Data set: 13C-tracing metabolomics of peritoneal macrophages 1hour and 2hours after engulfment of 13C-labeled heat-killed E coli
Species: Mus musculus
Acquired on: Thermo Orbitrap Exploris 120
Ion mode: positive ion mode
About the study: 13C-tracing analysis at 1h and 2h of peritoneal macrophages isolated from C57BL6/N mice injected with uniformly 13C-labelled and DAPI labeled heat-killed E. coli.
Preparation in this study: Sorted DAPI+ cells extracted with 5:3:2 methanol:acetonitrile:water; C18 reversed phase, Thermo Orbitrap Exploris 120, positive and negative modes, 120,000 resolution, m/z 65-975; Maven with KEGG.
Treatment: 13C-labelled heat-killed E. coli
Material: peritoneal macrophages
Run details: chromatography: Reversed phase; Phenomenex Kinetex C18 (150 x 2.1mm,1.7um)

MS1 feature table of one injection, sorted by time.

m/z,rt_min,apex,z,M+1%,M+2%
95.044,1.79,6.2e4,-,-,-
363.238,1.80,2.9e5,-,-,-
112.520,1.80,1.7e5,-,-,-
190.159,1.80,7.1e4,-,-,-
111.039,1.80,2.5e5,-,-,-
99.013,1.80,2.3e5,-,-,-
102.092,1.80,1.9e5,-,-,-
255.157,1.80,1.4e5,-,-,-
404.236,1.80,1.3e5,-,-,-
108.518,1.80,8.2e4,-,-,-
182.962,1.80,7.4e4,-,-,-
141.959,1.81,9.5e5,-,-,-
77.999,1.81,2.7e5,-,-,-
214.141,1.81,1.3e5,-,-,-
200.996,1.81,1.2e5,-,-,-
183.988,1.81,1.1e5,-,-,-
97.515,1.81,6.6e5,-,-,-
118.086,1.81,2.3e5,-,-,-
345.227,1.81,2.2e5,-,-,-
100.076,1.81,2.0e5,-,-,-
167.013,1.81,1.9e5,-,-,-
218.211,1.81,1.1e5,-,-,-
123.040,1.81,6.0e4,-,-,-
385.220,1.82,1.7e5,-,-,-
691.912,1.82,1.1e5,-,-,-
692.162,1.82,1.1e5,-,-,-
153.091,1.82,6.4e4,-,-,-
140.951,1.82,6.2e4,-,-,-
131.974,1.82,4.8e5,-,-,-
122.547,1.82,1.8e5,-,-,-
100.011,1.82,1.7e5,-,-,-
167.999,1.82,1.5e5,-,-,-
169.122,1.82,1.5e5,-,-,-
185.154,1.82,1.4e5,-,-,-
202.159,1.82,1.4e5,-,-,-
257.168,1.82,1.3e5,-,-,-
172.133,1.82,8.6e4,-,-,-
131.930,1.82,6.8e4,-,-,-
143.959,1.82,6.6e4,-,-,-
91.028,1.82,6.2e4,-,-,-
151.035,1.82,5.5e4,-,-,-
353.117,1.83,7.2e5,1,16,-
112.518,1.83,1.3e5,-,-,-
102.536,1.83,1.2e5,-,-,-
165.983,1.83,1.2e5,-,-,-
241.180,1.83,7.6e4,-,-,-
204.175,1.83,7.3e4,-,-,-
169.086,1.83,7.1e4,-,-,-
157.989,1.83,5.9e4,-,-,-
155.975,1.83,5.8e4,-,-,-
142.961,1.83,4.6e4,-,-,-
309.127,1.83,3.7e5,-,-,-
184.485,1.83,1.3e5,-,-,-
308.858,1.83,4.7e4,-,-,-
172.956,1.84,6.0e5,-,-,-
94.045,1.84,4.6e5,-,-,-
195.993,1.84,3.6e5,-,-,-
126.972,1.84,1.4e5,-,-,-
155.994,1.84,1.3e5,-,-,-
119.536,1.84,9.2e4,-,-,-
138.995,1.84,5.2e4,-,-,-
229.137,1.84,5.0e4,-,-,-
170.961,1.84,4.8e4,-,-,-
115.075,1.84,5.9e5,1,10,-
223.180,1.84,2.0e5,-,-,-
181.996,1.84,1.3e5,-,-,-
251.185,1.84,1.1e5,-,-,-
332.243,1.84,7.2e4,-,-,-
172.006,1.84,6.6e4,-,-,-
161.970,1.84,4.2e4,-,-,-
184.986,1.84,6.6e5,-,-,-
110.519,1.84,2.0e5,-,-,-
117.960,1.84,1.9e5,-,-,-
273.167,1.84,1.3e5,-,-,-
116.524,1.84,1.1e5,-,-,-
191.001,1.84,9.3e4,-,-,-
419.264,1.84,8.2e4,-,-,-
329.159,1.84,7.5e4,-,-,-
125.964,1.84,7.5e4,-,-,-
97.065,1.84,6.9e4,-,-,-
217.957,1.84,5.9e4,-,-,-
321.069,1.84,5.5e4,-,-,-
193.504,1.84,5.1e4,-,-,-
201.185,1.84,4.7e4,-,-,-
259.190,1.84,4.5e4,-,-,-
101.011,1.84,4.5e4,-,-,-
90.009,1.85,3.5e5,-,-,-
88.509,1.85,3.1e5,-,-,-
137.133,1.85,1.3e5,-,-,-
235.094,1.85,1.0e5,-,-,-
101.509,1.85,9.5e4,-,-,-
462.189,1.85,6.3e4,-,-,-
284.058,1.85,5.1e4,-,-,-
267.120,1.85,4.1e4,-,-,-
178.991,1.85,2.1e5,-,-,-
68.993,1.85,2.1e5,-,-,-
180.990,1.85,1.4e5,-,-,-
181.122,1.85,5.8e4,-,-,-
228.175,1.85,5.1e4,-,-,-
91.006,1.85,4.8e4,-,-,-
